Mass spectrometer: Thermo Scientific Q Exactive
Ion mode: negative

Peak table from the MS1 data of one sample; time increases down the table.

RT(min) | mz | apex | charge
17.00 | 260.880 | 3.0e5 | -
17.00 | 314.906 | 2.9e5 | -
17.00 | 214.940 | 1.8e5 | -
17.00 | 216.929 | 1.8e5 | -
17.00 | 157.055 | 1.8e5 | -
17.00 | 274.961 | 1.5e5 | -
17.00 | 159.992 | 1.5e5 | -
17.00 | 280.909 | 1.4e5 | -
17.00 | 238.917 | 1.1e5 | -
17.00 | 362.931 | 9.9e4 | -
17.00 | 122.025 | 5.7e4 | -
17.00 | 266.914 | 5.0e4 | -
17.00 | 312.917 | 5.0e4 | -
17.00 | 424.829 | 4.8e4 | -
17.00 | 124.040 | 4.7e4 | -
17.00 | 180.041 | 4.5e4 | -
17.00 | 138.942 | 4.4e4 | -
17.01 | 294.961 | 4.0e5 | -
17.01 | 100.986 | 3.9e5 | -
17.01 | 127.997 | 3.6e5 | -
17.01 | 384.894 | 2.4e5 | -
17.01 | 240.973 | 2.3e5 | -
17.01 | 134.973 | 2.3e5 | -
17.01 | 342.883 | 2.0e5 | -
17.01 | 326.852 | 1.8e5 | -
17.01 | 180.952 | 1.3e5 | -
17.01 | 270.003 | 1.1e5 | -
17.01 | 362.912 | 1.1e5 | -
17.01 | 304.889 | 1.0e5 | -
17.01 | 396.909 | 9.9e4 | -
17.01 | 288.896 | 9.0e4 | -
17.01 | 183.103 | 8.6e4 | -
17.01 | 366.844 | 8.5e4 | -
17.01 | 358.857 | 7.6e4 | -
17.01 | 320.920 | 6.9e4 | -
17.01 | 386.873 | 6.5e4 | -
17.01 | 287.920 | 6.5e4 | -
17.01 | 118.952 | 6.3e4 | -
17.01 | 114.020 | 5.8e4 | -
17.01 | 364.891 | 5.3e4 | -
